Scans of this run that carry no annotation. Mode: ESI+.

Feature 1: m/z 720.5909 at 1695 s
mz = np.array([445.412,464.150,478.124,479.070,479.983,481.196,482.281,492.287,537.268,577.779,578.356,579.220,685.082,702.245])
intensity = np.array([3,10,39,28,13,4,100,3,34,8,29,11,5,3])

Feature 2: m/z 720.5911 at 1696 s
mz = np.array([462.018,463.887,464.405,478.206,479.099,482.184,510.193,536.947,537.471,565.444,577.542,578.320,578.927,670.244])
intensity = np.array([4,3,8,21,19,100,9,12,13,3,2,12,3,2])

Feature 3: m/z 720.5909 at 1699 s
mz = np.array([284.998,356.868,464.277,478.088,482.190,510.291,537.401,577.245,578.380,579.292,587.752,703.482])
intensity = np.array([2,2,10,14,100,3,11,2,11,23,2,2])

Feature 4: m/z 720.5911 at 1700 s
mz = np.array([464.159,478.144,480.093,481.278,482.172,537.261,576.993,578.138,579.404,605.215,674.952,675.762,701.748,702.380])
intensity = np.array([17,34,6,4,100,20,2,18,18,2,4,2,2,3])

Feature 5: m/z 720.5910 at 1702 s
mz = np.array([341.998,464.164,477.749,478.373,480.538,482.208,529.201,537.370,578.280,579.406,605.249,632.486,654.968,675.563])
intensity = np.array([2,10,3,18,3,100,2,11,17,8,4,2,4,4])

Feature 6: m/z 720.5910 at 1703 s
mz = np.array([374.224,377.338,398.814,464.360,478.189,479.154,482.215,510.188,536.903,537.416,578.336,579.363,698.073,702.636])
intensity = np.array([2,3,2,12,20,10,100,10,2,20,9,11,6,4])

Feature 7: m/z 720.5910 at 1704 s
mz = np.array([419.500,464.302,478.313,479.302,481.427,482.247,510.298,537.227,578.280,579.302,642.976,701.229,702.465,703.218])
intensity = np.array([2,13,15,6,10,100,4,28,13,6,3,2,9,2])

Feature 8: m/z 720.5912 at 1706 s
mz = np.array([420.252,464.139,464.681,478.117,479.020,479.943,482.282,510.337,536.504,537.188,577.501,578.248,579.660,702.513])
intensity = np.array([1,14,2,18,5,1,100,3,2,19,3,13,3,7])

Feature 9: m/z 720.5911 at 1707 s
mz = np.array([464.236,478.109,478.804,479.317,480.223,482.230,510.305,537.265,577.308,578.069,578.582,579.424,702.322,703.207])
intensity = np.array([8,26,6,4,5,100,3,21,4,3,6,5,2,4])

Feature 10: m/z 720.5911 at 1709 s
mz = np.array([463.967,464.520,478.079,481.571,482.288,536.671,537.301,577.427,578.549,579.351,658.428,701.488,702.383,703.837])
intensity = np.array([12,6,23,7,100,16,23,5,14,6,5,4,6,5])

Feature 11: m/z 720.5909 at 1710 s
mz = np.array([430.836,464.226,478.259,479.033,482.176,510.226,537.133,577.234,578.397,579.443,604.644,622.428,629.156,702.154])
intensity = np.array([3,2,14,3,100,3,16,2,13,14,3,4,2,8])

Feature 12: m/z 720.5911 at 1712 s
mz = np.array([308.185,436.086,464.289,466.278,478.170,482.213,537.240,578.431,579.132,590.416,604.315,617.163,701.570,702.400])
intensity = np.array([4,5,16,2,18,100,9,16,3,4,3,3,3,3])

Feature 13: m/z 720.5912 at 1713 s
mz = np.array([464.385,478.142,479.327,482.303,537.082,537.603,577.313,578.240,579.242,616.491,649.767,675.245,702.104,702.936])
intensity = np.array([9,49,8,100,12,5,6,26,5,8,6,5,6,11])

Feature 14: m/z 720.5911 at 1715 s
mz = np.array([464.114,477.741,478.280,479.460,482.269,537.222,565.502,578.124,579.188,579.695,617.261,661.449,674.415,701.407])
intensity = np.array([7,4,13,5,100,27,4,13,34,5,6,4,4,11])

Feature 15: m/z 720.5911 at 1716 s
mz = np.array([310.788,389.857,391.982,464.284,478.184,482.152,510.085,537.280,565.252,577.250,578.427,579.321,602.902,702.132])
intensity = np.array([2,2,9,2,18,100,5,30,2,3,27,16,6,6])

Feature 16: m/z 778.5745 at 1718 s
mz = np.array([294.194,364.123,387.131,390.232,392.111,415.105,418.099,637.161,760.230])
intensity = np.array([15,5,30,1,100,2,5,2,11])

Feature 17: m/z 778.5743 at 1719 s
mz = np.array([294.209,364.094,387.142,390.154,392.116,415.143,418.139,637.144,760.264])
intensity = np.array([15,4,31,1,100,1,5,3,11])

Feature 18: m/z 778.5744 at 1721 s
mz = np.array([294.210,364.137,387.158,390.171,392.123,415.150,418.116,637.178,760.252])
intensity = np.array([15,3,31,1,100,1,5,3,10])

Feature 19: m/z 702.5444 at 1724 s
mz = np.array([266.154,292.199,294.198,311.104,313.119,339.127,364.091,390.088,392.146,684.267])
intensity = np.array([12,2,1,3,5,21,100,44,20,12])

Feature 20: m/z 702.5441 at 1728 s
mz = np.array([266.159,292.207,294.215,311.126,313.135,339.123,364.106,364.690,390.111,392.136,684.288])
intensity = np.array([11,3,2,3,6,21,100,1,47,23,11])

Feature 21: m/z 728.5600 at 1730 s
mz = np.array([266.162,292.194,337.166,339.127,364.122,365.154,390.107,392.137,416.077,710.251])
intensity = np.array([1,7,1,17,10,3,100,7,1,8])

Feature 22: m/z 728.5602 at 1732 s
mz = np.array([266.142,292.176,294.214,337.154,339.116,364.110,365.137,390.117,392.099,416.159,587.149,710.251])
intensity = np.array([2,7,1,2,17,13,4,100,10,1,1,9])

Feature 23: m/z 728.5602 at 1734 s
mz = np.array([266.177,292.168,294.187,337.107,339.131,364.107,365.155,390.111,392.114,416.122,587.138,710.255])
intensity = np.array([2,7,1,2,17,15,4,100,13,1,1,10])

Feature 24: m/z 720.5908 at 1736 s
mz = np.array([393.364,482.235,525.655,537.509,579.449,598.969,605.229,605.800,657.234,674.923,684.793,702.207,703.018,703.616])
intensity = np.array([6,15,8,8,96,15,100,15,15,24,10,48,54,9])

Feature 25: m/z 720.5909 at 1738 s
mz = np.array([440.326,482.224,577.745,578.673,579.400,599.066,604.954,605.554,660.172,665.609,677.465,702.087,702.602,703.173])
intensity = np.array([8,15,5,7,88,6,24,100,6,6,7,36,40,22])

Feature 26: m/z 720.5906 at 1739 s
mz = np.array([372.988,464.470,482.050,577.312,578.331,579.323,599.031,605.372,634.555,674.996,679.137,702.198,702.887,712.284])
intensity = np.array([6,7,9,8,10,100,12,92,5,4,5,15,54,8])

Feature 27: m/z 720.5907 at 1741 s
mz = np.array([482.405,520.036,579.455,580.246,599.865,604.360,605.329,636.633,674.200,674.903,675.542,697.332,702.729,703.295])
intensity = np.array([9,3,89,3,5,3,100,3,3,7,4,5,25,3])

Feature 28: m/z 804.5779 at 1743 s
mz = np.array([266.194,292.321,364.078,387.147,390.105,392.221,415.185,418.232,441.160,444.211,605.431,618.645,619.303,786.231])
intensity = np.array([2,2,15,2,25,5,7,10,7,9,7,2,100,7])

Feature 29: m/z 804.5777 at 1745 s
mz = np.array([292.138,364.202,387.291,390.087,392.204,415.134,418.152,441.181,444.168,605.300,619.280,663.534,786.092,786.620])
intensity = np.array([3,11,2,21,5,7,9,6,8,8,100,1,3,2])

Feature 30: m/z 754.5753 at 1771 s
mz = np.array([266.139,292.250,362.143,364.102,365.161,378.124,390.105,391.153,392.164,393.135,394.133,416.239,613.210,736.232])
intensity = np.array([6,5,3,45,11,3,55,17,15,11,8,4,100,12])

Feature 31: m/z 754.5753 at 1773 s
mz = np.array([266.158,292.195,363.174,364.103,365.145,378.133,390.144,391.198,392.154,393.194,394.199,416.157,613.210,736.276])
intensity = np.array([9,7,4,67,11,4,59,22,17,14,7,6,100,17])

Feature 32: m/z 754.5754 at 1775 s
mz = np.array([266.158,292.164,362.101,364.091,365.243,390.116,391.170,392.159,393.147,394.229,416.245,612.679,613.254,736.293])
intensity = np.array([13,6,5,88,17,82,32,16,20,9,8,9,100,21])

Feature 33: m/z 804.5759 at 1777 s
mz = np.array([294.285,359.182,364.174,390.128,392.135,413.071,415.201,418.269,444.185,446.153,605.457,619.299,786.270])
intensity = np.array([4,1,1,5,26,7,2,2,3,14,1,100,6])

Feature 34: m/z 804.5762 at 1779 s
mz = np.array([294.173,348.305,364.128,390.186,392.092,413.098,415.208,418.261,444.110,446.115,605.319,619.284,662.950,786.289])
intensity = np.array([8,1,2,5,40,12,1,2,3,13,2,100,1,8])

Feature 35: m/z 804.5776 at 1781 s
mz = np.array([294.189,348.303,390.085,392.098,413.118,418.148,444.320,446.162,605.377,619.264,663.274,786.205,786.772])
intensity = np.array([9,1,4,53,15,3,3,12,1,100,2,7,1])

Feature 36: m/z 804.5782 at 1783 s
mz = np.array([294.170,348.296,359.138,364.232,390.242,392.129,413.121,415.239,418.098,444.241,446.161,619.276,663.177,786.254])
intensity = np.array([13,1,1,2,3,81,21,1,3,3,14,100,2,14])

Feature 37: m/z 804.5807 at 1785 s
mz = np.array([294.185,359.043,390.122,392.118,413.092,418.249,440.976,444.091,446.133,605.279,619.283,663.143,786.200,786.806])
intensity = np.array([16,1,4,100,24,3,1,4,14,1,85,2,13,1])

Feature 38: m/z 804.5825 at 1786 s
mz = np.array([294.214,359.154,364.330,390.223,392.133,413.080,418.274,444.247,446.177,619.285,663.112,786.246])
intensity = np.array([15,2,1,2,100,25,3,3,15,56,2,13])

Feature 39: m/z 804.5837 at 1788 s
mz = np.array([294.182,359.188,390.164,392.129,413.117,418.215,444.203,446.271,619.292,786.275])
intensity = np.array([15,1,1,100,26,2,2,7,38,15])

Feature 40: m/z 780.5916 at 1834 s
mz = np.array([363.290,364.248,387.167,389.124,390.203,391.183,392.220,393.138,417.232,668.714,693.917,716.280,737.535,762.372])
intensity = np.array([1,3,1,3,100,18,3,6,5,2,1,3,3,10])

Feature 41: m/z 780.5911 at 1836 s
mz = np.array([292.273,364.128,390.136,391.391,392.452,393.215,417.255,422.288,467.832,527.333,633.134,638.446,762.392])
intensity = np.array([10,2,100,18,6,5,14,4,5,2,2,5,10])

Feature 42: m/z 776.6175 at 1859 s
mz = np.array([388.279,408.333,414.250,434.417,492.202,507.199,586.465,605.500,676.750,699.083,732.876,733.380,740.583,755.833])
intensity = np.array([22,7,7,5,19,15,23,10,6,9,10,100,6,8])

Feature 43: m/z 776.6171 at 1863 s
mz = np.array([313.250,478.325,489.500,492.250,493.083,524.417,538.333,688.551,733.367,758.583,759.417])
intensity = np.array([5,26,5,4,5,6,5,12,100,5,5])

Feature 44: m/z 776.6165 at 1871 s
mz = np.array([391.833,461.000,465.119,520.468,524.250,591.000,656.333,688.383,716.617,717.525,733.230,739.922,741.000])
intensity = np.array([6,5,17,20,5,9,5,16,13,17,100,34,6])

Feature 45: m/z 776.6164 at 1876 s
mz = np.array([340.124,392.000,492.249,496.133,517.083,619.384,634.583,639.120,673.025,686.417,721.500,733.433,746.449,758.309])
intensity = np.array([23,10,100,14,8,19,9,13,17,8,32,84,27,86])

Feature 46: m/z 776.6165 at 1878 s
mz = np.array([327.295,390.199,392.348,480.369,492.239,506.269,524.389,591.622,607.462,633.075,634.750,694.911,715.378,733.078])
intensity = np.array([17,22,44,16,40,36,80,44,25,18,42,37,26,100])

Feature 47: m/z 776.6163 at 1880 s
mz = np.array([392.314,449.034,467.278,491.049,492.414,506.275,523.858,524.567,591.349,607.139,635.409,733.432,757.902,758.713])
intensity = np.array([58,14,16,17,35,69,17,39,100,16,63,70,22,31])

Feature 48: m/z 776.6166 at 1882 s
mz = np.array([385.233,392.178,478.204,524.258,538.578,561.800,577.029,591.355,612.955,663.779,733.063,733.606,758.690,759.195])
intensity = np.array([49,100,38,75,24,23,22,70,32,30,72,61,71,23])

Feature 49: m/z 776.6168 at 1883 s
mz = np.array([385.361,392.034,492.180,524.270,538.238,591.387,593.291,607.116,635.000,635.575,646.192,651.443,733.083,733.622])
intensity = np.array([15,82,31,23,15,100,22,28,35,33,14,11,88,14])

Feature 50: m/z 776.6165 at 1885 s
mz = np.array([377.172,385.006,389.989,392.095,492.162,506.368,520.283,524.297,591.293,633.297,635.341,668.710,733.292,758.948])
intensity = np.array([13,25,14,35,45,16,14,50,89,24,81,13,100,14])

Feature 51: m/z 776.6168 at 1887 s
mz = np.array([390.244,392.095,492.179,524.183,591.281,633.261,634.998,635.545,658.992,721.422,729.713,733.151,757.445,758.332])
intensity = np.array([10,47,37,40,100,11,9,52,19,14,11,57,12,15])

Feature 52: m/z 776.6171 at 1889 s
mz = np.array([390.168,392.343,478.100,492.311,506.130,520.414,524.264,591.329,633.707,634.536,635.332,665.443,733.308,758.316])
intensity = np.array([14,47,10,16,23,13,32,100,7,10,16,7,69,15])

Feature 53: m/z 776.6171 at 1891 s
mz = np.array([390.189,392.337,492.108,511.200,520.267,524.215,591.266,634.854,635.546,675.589,732.826,733.380,758.198,758.744])
intensity = np.array([12,24,23,10,10,52,100,16,24,13,29,32,30,14])

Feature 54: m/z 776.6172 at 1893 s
mz = np.array([392.457,492.229,510.248,524.143,591.261,629.432,632.761,633.384,634.666,635.320,676.775,730.912,733.319,758.350])
intensity = np.array([30,17,12,17,100,16,17,51,12,64,15,14,77,50])

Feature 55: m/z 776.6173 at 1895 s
mz = np.array([294.298,385.255,392.248,492.259,510.260,520.414,524.198,591.248,606.892,616.942,634.237,635.403,733.260,758.212])
intensity = np.array([17,15,42,28,13,19,37,100,8,8,8,56,70,10])

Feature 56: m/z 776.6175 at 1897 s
mz = np.array([390.328,392.066,492.294,506.091,524.343,591.325,605.572,633.073,634.480,635.375,668.873,673.455,694.922,733.284])
intensity = np.array([9,18,24,19,14,48,8,9,7,43,7,6,6,100])

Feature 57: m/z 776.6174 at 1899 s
mz = np.array([298.211,392.289,492.197,506.088,520.413,524.269,538.593,591.187,591.712,633.427,634.485,635.305,733.175,758.473])
intensity = np.array([9,38,11,6,7,15,11,44,12,8,6,31,100,9])

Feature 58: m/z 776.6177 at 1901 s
mz = np.array([294.274,385.227,390.260,392.219,492.275,510.256,524.158,547.292,591.293,634.373,635.321,650.379,733.234,758.232])
intensity = np.array([11,9,9,47,48,8,19,5,45,6,43,5,100,10])

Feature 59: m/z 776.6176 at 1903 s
mz = np.array([392.244,478.499,492.299,538.511,551.958,591.378,634.826,635.395,677.362,730.954,732.648,733.334,740.064,757.661])
intensity = np.array([24,11,37,8,9,49,10,27,21,10,9,100,17,9])

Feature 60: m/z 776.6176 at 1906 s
mz = np.array([294.313,385.184,390.007,392.097,492.249,524.217,591.313,593.456,612.246,635.104,670.383,690.075,733.280,758.649])
intensity = np.array([6,10,7,27,15,8,26,6,7,44,11,6,100,8])

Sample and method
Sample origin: Homo sapiens
Preparation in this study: Lipid extraction from cultured fibroblasts; lipidomics by LC-MS.
Genotype: PEX11 knockdown
Material: fibroblast cells
Treatment: mock infection
Project: MetaboLights MTBLS652 - GNPS Infection-Induced Peroxisome Biogenesis Is a Metabolic Strategy for Herpesvirus Replication
Keywords: GNPS Metabolomics MetaboLights
MassIVE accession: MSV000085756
